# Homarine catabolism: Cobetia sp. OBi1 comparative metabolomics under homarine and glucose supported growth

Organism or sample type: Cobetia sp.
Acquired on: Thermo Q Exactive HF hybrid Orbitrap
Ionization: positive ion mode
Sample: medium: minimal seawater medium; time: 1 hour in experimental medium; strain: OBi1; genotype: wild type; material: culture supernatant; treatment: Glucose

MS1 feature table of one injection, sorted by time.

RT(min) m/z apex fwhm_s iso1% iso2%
0.09 71.050 1.6e5 6 - -
0.09 154.087 1.2e5 4 - -
0.09 156.102 8.5e4 6 - -
0.11 128.954 1.6e5 4 - -
0.11 227.918 1.2e5 5 - -
0.11 143.118 1.1e5 5 - -
0.11 136.022 1.1e5 14 - -
0.11 73.066 6.5e4 25 - -
0.13 107.967 1.4e5 4 - -
0.13 101.108 1.2e5 3 - -
0.13 164.108 7.0e4 5 - -
0.14 283.144 1.3e5 8 - -
0.14 283.070 1.1e5 79 - -
0.14 154.119 8.1e4 3 - -
0.14 431.385 5.0e4 5 - -
0.16 268.155 1.4e5 6 - -
0.16 257.154 9.9e4 14 - -
0.16 358.202 8.0e4 88 - -
0.16 436.343 7.9e4 34 - -
0.16 312.230 7.8e4 6 - -
0.16 141.984 5.1e4 80 - -
0.16 396.395 5.0e4 22 - -
0.16 230.093 3.6e4 22 - -
0.16 533.352 3.5e4 9 - -
0.17 139.988 1.2e5 143 - -
0.17 270.149 4.6e4 9 - -
0.17 189.135 4.2e4 14 - -
0.17 392.288 3.7e4 85 - -
0.17 231.077 3.5e4 19 - -
0.19 388.212 5.6e4 31 - -
0.19 156.991 5.0e4 23 - -
0.19 330.264 2.9e4 53 - -
0.19 344.299 2.5e4 32 - -
0.19 191.111 2.0e4 8 - -
0.20 95.025 1.3e5 9 - -
0.20 216.096 4.5e4 9 - -
0.20 136.087 4.2e4 86 - -
0.20 313.177 3.2e4 30 - -
0.22 95.019 1.4e5 23 - -
0.22 84.064 8.5e4 8 - -
0.22 180.982 3.9e4 91 - -
0.22 125.097 1.9e4 8 - -
0.23 286.160 6.3e4 21 - -
0.23 349.166 2.8e4 13 - -
0.23 111.081 2.7e4 11 - -
0.23 406.057 2.2e4 18 - -
0.23 166.087 1.9e4 10 - -
0.25 312.196 1.4e5 27 - -
0.25 286.118 1.2e5 49 - -
0.25 339.182 9.5e4 85 29 -
0.25 708.513 6.7e4 85 - -
0.25 315.301 5.8e4 10 - -
0.25 420.215 3.6e4 29 - -
0.25 310.062 3.5e4 15 - -
0.25 127.123 2.4e4 11 - -
0.27 407.051 3.7e4 34 - -
0.27 126.078 3.5e4 9 - -
0.27 228.233 3.5e4 91 - -
0.27 282.031 2.9e4 16 - -
0.27 220.170 2.8e4 45 - -
0.27 184.038 2.5e4 36 - -
0.27 295.026 2.0e4 9 - -
0.27 198.149 2.0e4 7 - -
0.28 329.150 7.9e4 28 - -
0.28 149.118 3.1e4 31 - -
0.28 314.148 3.0e4 76 - -
0.28 183.031 2.4e4 9 - -
0.28 97.992 1.8e4 9 - -
0.30 342.108 7.2e4 57 - -
0.30 521.169 2.9e4 71 - -
0.30 126.092 2.8e4 23 - -
0.30 136.062 2.4e4 9 - -
0.31 310.045 4.8e4 84 - -
0.31 126.078 4.0e4 43 - -
0.31 130.066 3.8e4 28 - -
0.33 305.190 4.1e4 19 - -
0.33 144.081 3.2e4 15 - -
0.33 318.301 2.5e4 16 - -
0.34 371.093 3.1e4 86 - -
0.34 202.217 2.4e4 22 - -
0.36 213.160 2.4e4 8 - -
0.36 180.102 2.1e4 21 - -
0.36 145.080 1.8e4 9 - -
0.38 163.098 3.8e4 90 - -
0.38 663.455 2.6e4 75 - -
0.38 79.042 2.1e4 12 - -
0.38 113.046 1.9e4 6 - -
0.39 89.060 1.9e4 26 - -
0.41 113.060 2.1e4 10 - -
0.41 198.149 2.0e4 7 - -
0.42 279.020 5.2e4 23 - -
0.42 227.905 2.4e4 9 - -
0.44 299.044 4.4e4 57 - -
0.44 384.146 3.2e4 72 - -
0.44 156.150 2.7e4 32 - -
0.44 217.108 2.4e4 62 - -
0.44 208.021 1.8e4 4 - -
0.46 199.049 4.6e4 97 - -
0.46 461.273 3.1e4 20 - -
0.46 288.254 2.3e4 6 - -
0.46 150.092 2.1e4 29 - -
0.47 339.088 5.6e4 73 - -
0.47 343.155 2.4e4 39 - -
0.49 263.084 4.1e4 27 - -
0.49 312.041 2.4e4 18 - -
0.49 217.089 2.1e4 14 - -
0.49 140.060 1.9e4 16 - -
0.50 214.984 3.0e4 84 - -
0.52 78.956 2.1e4 12 - -
0.53 105.045 8.8e4 12 - -
0.53 133.064 3.5e4 37 - -
0.53 187.145 2.3e4 5 - -
0.53 316.285 2.2e4 16 - -
0.55 141.114 2.8e4 30 - -
0.55 75.094 2.6e4 33 - -
0.55 145.097 2.3e4 18 - -
0.55 210.029 1.8e4 6 - -
0.57 349.166 2.6e4 61 - -
0.57 236.074 2.2e4 11 - -
0.57 165.139 2.1e4 17 - -
0.57 183.150 2.0e4 6 - -
0.58 326.175 6.8e4 85 - -
0.58 181.015 5.6e4 95 - -
0.58 153.077 2.9e4 63 - -
0.58 162.103 2.4e4 41 - -
0.58 721.508 2.3e4 9 - -
0.60 209.013 8.0e4 125 - -
0.60 105.045 7.8e4 6 - -
0.60 234.186 3.5e4 76 - -
0.60 193.134 2.8e4 81 - -
0.60 359.205 2.6e4 8 - -
0.60 121.029 2.4e4 22 - -
0.60 294.952 2.3e4 17 - -
0.60 209.154 2.2e4 40 - -
0.61 128.954 3.7e4 30 - -
0.61 227.896 2.4e4 8 - -
0.63 100.051 1.8e4 12 - -
0.64 242.106 4.6e4 84 - -
0.64 500.191 2.5e4 19 - -
0.64 229.073 2.3e4 11 - -
0.64 200.969 2.2e4 59 - -
0.64 428.207 2.1e4 21 - -
0.64 127.062 2.1e4 53 - -
0.66 191.129 2.5e4 40 - -
0.67 243.055 3.7e4 75 - -
0.67 147.056 3.7e4 86 - -
0.67 101.060 2.0e4 8 - -
0.67 94.046 1.9e4 9 - -
0.69 218.154 2.1e4 13 - -
0.70 135.102 2.3e4 34 - -
0.70 203.101 2.0e4 19 - -
0.70 325.081 1.8e4 7 - -
0.72 105.045 7.1e4 12 - -
0.72 240.104 5.9e4 13 - -
0.72 208.170 3.3e4 79 - -
0.72 79.042 2.7e4 27 - -
0.72 208.021 1.9e4 33 - -
0.72 406.057 1.8e4 12 - -
0.73 170.118 3.4e4 79 - -
0.73 167.093 2.5e4 29 - -
0.73 227.892 2.3e4 10 - -
0.73 182.118 2.2e4 34 - -
0.73 114.055 1.9e4 6 - -
0.73 149.118 1.9e4 7 - -
0.75 156.102 2.8e4 23 - -
0.75 117.111 1.9e4 7 - -
0.75 241.004 1.9e4 6 - -
0.75 240.233 1.8e4 10 - -
0.77 292.015 1.1e5 81 - -
0.77 148.087 4.7e4 83 - -
0.77 313.997 3.9e4 81 - -
0.77 138.092 2.4e4 74 - -
0.77 140.011 2.1e4 13 - -
0.77 251.985 2.1e4 39 - -
0.77 141.102 2.1e4 38 - -
0.78 270.038 2.6e4 27 - -
0.78 84.045 2.5e4 19 - -
0.78 229.200 2.2e4 55 - -
0.78 328.211 2.0e4 12 - -
0.80 127.073 6.0e4 103 - -
0.80 84.058 3.3e4 76 - -
0.80 295.026 2.1e4 30 - -
0.80 361.184 1.9e4 9 - -
0.80 120.056 1.8e4 14 - -
0.81 272.259 2.8e4 34 - -
0.81 352.260 2.5e4 17 - -
0.81 721.508 1.9e4 6 - -
0.84 171.092 7.2e4 5 - -
0.84 127.123 2.3e4 40 - -
0.84 270.149 1.8e4 24 - -
0.86 246.243 4.2e4 31 - -
0.86 472.177 3.9e4 77 - -
0.86 167.107 1.9e4 19 - -
0.87 178.987 8.9e4 120 - -
0.87 449.338 2.8e4 19 - -
0.87 334.311 2.2e4 17 - -
0.87 144.928 2.1e4 18 - -
0.87 316.321 1.8e4 12 - -
0.89 279.125 4.6e4 72 - -
0.89 167.093 3.3e4 40 - -
0.89 437.044 3.1e4 50 - -
0.89 343.174 3.0e4 72 - -
0.89 191.111 2.6e4 39 - -
0.89 340.349 2.4e4 22 - -
0.89 114.128 2.3e4 45 - -
0.90 105.045 6.7e4 5 - -
0.90 302.306 2.8e4 80 - -
0.90 97.065 2.2e4 53 - -
0.90 217.098 1.8e4 8 - -
0.92 420.333 2.0e4 20 - -
0.92 198.149 1.9e4 6 - -
0.94 195.123 3.2e4 56 - -
0.94 166.050 2.2e4 25 - -
0.94 180.102 1.9e4 19 - -
0.95 368.099 7.1e4 79 - -
0.97 499.188 9.7e4 72 - -
0.97 134.097 2.8e4 51 - -
0.97 166.087 2.2e4 10 - -
1.00 709.516 3.6e4 81 - -
1.00 384.359 2.5e4 35 - -
1.00 150.092 1.8e4 10 - -
1.01 81.045 1.6e5 15 - -
1.01 105.045 7.7e4 6 - -
1.01 178.058 3.7e4 7 - -
1.01 217.089 2.5e4 20 - -
1.03 126.077 2.5e4 7 - -
1.03 336.053 1.9e4 14 - -
1.03 113.046 1.9e4 6 - -
1.04 383.115 4.5e4 80 - -
1.04 227.880 2.2e4 7 - -
1.04 129.077 2.0e4 12 - -
1.04 99.100 1.8e4 13 - -
1.06 231.251 2.1e4 16 - -
1.06 377.144 2.1e4 8 - -
1.06 183.150 1.8e4 6 - -
1.07 105.045 7.8e4 8 - -
1.07 194.998 6.1e4 122 - -
1.07 173.129 2.2e4 26 - -
1.07 210.029 2.0e4 22 - -
1.07 100.088 2.0e4 27 - -
1.07 316.321 1.9e4 27 - -
1.07 112.113 1.8e4 26 - -
1.09 407.051 2.4e4 46 - -
1.09 126.092 2.2e4 29 - -
1.09 361.184 2.1e4 15 - -
1.09 288.944 2.1e4 9 - -
1.09 184.038 2.0e4 18 - -
1.09 124.112 1.9e4 10 - -
1.10 375.157 4.1e4 78 - -
1.10 117.066 3.4e4 47 - -
1.10 68.050 2.0e4 25 - -
1.12 193.002 1.3e5 141 - -
1.12 464.374 5.4e4 33 - -
1.12 138.066 4.0e4 72 - -
1.12 151.098 3.3e4 80 - -
1.12 355.935 2.9e4 73 - -
1.12 150.113 2.0e4 11 - -
1.14 244.264 4.1e4 94 - -
1.14 338.093 3.7e4 22 - -
1.14 251.985 2.2e4 29 - -
1.14 211.145 1.9e4 7 - -
1.15 102.092 1.6e5 6 - -
1.15 89.035 2.7e4 28 - -
1.15 202.217 2.7e4 56 - -
1.15 236.074 2.0e4 27 - -
1.15 420.333 1.9e4 18 - -
1.15 165.103 1.8e4 6 - -
1.17 187.145 2.2e4 46 - -
1.17 437.346 1.9e4 10 - -
1.18 434.162 1.8e4 16 - -
1.18 366.374 1.8e4 10 - -
1.20 65.027 3.0e4 87 - -
1.20 365.317 2.2e4 41 - -
1.20 681.485 1.9e4 14 - -
1.21 275.278 3.0e4 33 - -
1.21 398.041 2.4e4 57 - -
1.21 175.098 2.4e4 65 - -
1.21 121.029 2.4e4 32 - -
1.21 143.040 2.1e4 12 - -
1.21 108.069 1.8e4 18 - -
1.21 304.285 1.8e4 16 - -
1.21 291.273 1.8e4 9 - -
1.23 262.092 6.8e4 87 - -
1.23 153.103 2.1e4 28 - -
1.23 95.050 2.0e4 18 - -
1.24 150.103 4.4e4 93 - -
1.24 680.481 3.6e4 34 - -
1.24 279.060 3.1e4 74 - -
1.24 515.161 2.5e4 57 - -
1.24 182.191 2.0e4 11 - -
1.26 149.083 3.8e4 88 - -
1.26 384.359 2.8e4 23 - -
1.26 352.260 2.6e4 30 - -
1.26 126.128 2.2e4 19 - -
1.26 164.067 2.0e4 32 - -
1.27 302.115 7.9e4 78 - -
1.27 318.301 3.1e4 53 - -
1.27 312.041 2.7e4 42 - -
1.27 179.064 2.7e4 43 - -
1.27 258.280 2.5e4 64 - -
1.27 109.102 2.4e4 60 - -
1.27 489.087 2.2e4 10 - -
1.27 209.154 1.8e4 6 - -
1.27 295.128 1.8e4 15 - -
1.29 338.057 9.7e4 83 - -
1.29 105.045 8.1e4 9 - -
1.29 493.328 3.1e4 63 - -
1.29 243.207 2.5e4 70 - -
1.29 316.285 2.4e4 34 - -
1.29 295.026 2.1e4 17 - -
1.29 159.031 1.8e4 8 - -
1.31 354.052 7.5e4 68 - -
1.31 353.937 5.3e4 82 - -
1.31 158.986 2.0e4 10 - -
1.31 72.045 1.9e4 24 - -
1.31 165.103 1.8e4 10 - -
1.31 170.027 1.8e4 12 - -
1.31 150.092 1.8e4 10 - -
1.32 144.982 1.4e5 79 - -
1.32 184.038 2.3e4 13 - -
1.32 166.050 2.0e4 15 - -
1.34 104.038 4.1e4 87 - -
1.34 399.110 3.8e4 75 - -
1.34 272.259 2.3e4 16 - -
1.34 334.311 2.1e4 29 - -
1.34 180.102 2.1e4 11 - -
1.34 94.053 1.8e4 5 - -
1.35 153.077 2.4e4 14 - -
1.35 262.238 2.2e4 9 - -
1.35 162.103 2.1e4 14 - -
1.37 360.181 1.1e5 84 - -
1.37 223.977 7.1e4 87 - -
1.37 216.114 4.7e4 88 - -
1.37 278.066 3.5e4 62 - -
1.37 126.078 2.9e4 20 - -
1.37 97.992 1.9e4 8 - -
1.37 84.045 1.8e4 22 - -
1.38 511.069 3.0e4 21 - -
1.38 340.084 2.8e4 16 - -
1.38 227.870 2.2e4 9 - -
1.38 186.186 1.8e4 13 - -
1.40 82.053 3.4e4 81 - -
1.40 169.002 2.8e4 51 - -
1.40 79.042 1.8e4 10 - -
1.41 125.091 4.5e4 92 - -
1.41 114.067 3.0e4 23 - -
1.41 203.101 2.3e4 34 - -
1.41 231.252 2.2e4 8 - -
1.41 156.102 2.2e4 31 - -
1.41 129.077 2.1e4 13 - -
1.41 282.031 2.1e4 22 - -
1.41 141.102 1.8e4 8 - -
1.41 132.122 1.8e4 13 - -
1.43 554.177 6.9e4 6 55 -
1.43 702.215 4.5e4 5 72 -
1.44 628.196 4.9e4 6 64 -
1.44 412.122 4.7e4 8 - -
1.44 371.103 4.2e4 4 - -
1.44 370.148 4.2e4 7 - -
1.44 480.158 4.1e4 6 - -
1.44 463.131 3.1e4 6 - -
1.44 223.064 3.0e4 7 - -
1.44 449.339 2.5e4 11 - -
1.44 399.395 2.2e4 10 - -
1.44 436.158 2.1e4 6 - -
1.46 610.185 5.5e4 6 - -
1.46 386.154 5.5e4 8 - -
1.46 389.113 4.4e4 7 - -
1.46 536.166 4.0e4 10 45 -
1.46 466.079 3.6e4 6 - -
1.46 342.117 3.6e4 8 - -
1.46 440.154 2.1e4 6 - -
1.46 288.944 1.8e4 7 - -
1.48 236.165 6.4e4 8 - -
1.48 370.223 3.1e4 10 - -
1.48 684.204 2.9e4 8 - -
1.48 326.085 2.6e4 6 - -
1.48 400.270 2.3e4 6 - -
1.49 422.143 1.3e5 8 35 -
1.49 364.197 7.3e4 7 - -
1.49 319.140 6.3e4 9 - -
1.49 414.286 5.5e4 7 - -
1.49 283.097 4.2e4 6 - -
1.49 117.066 2.0e4 8 - -
1.51 398.291 9.9e4 9 - -
1.51 344.244 4.0e4 10 - -
1.51 314.085 3.5e4 6 - -
1.51 338.197 3.3e4 9 - -
1.51 300.124 3.3e4 5 - -
1.51 488.302 3.2e4 6 - -
1.51 398.254 3.0e4 5 - -
1.51 307.097 2.6e4 6 - -
1.51 89.072 2.2e4 10 - -
1.52 327.009 1.1e5 10 - -
1.52 370.259 1.0e5 16 - -
1.52 329.006 9.9e4 11 - -
1.52 328.223 8.6e4 6 - -
1.52 227.103 7.3e4 7 - -
1.52 384.275 4.6e4 10 - -
1.52 279.102 4.6e4 8 - -
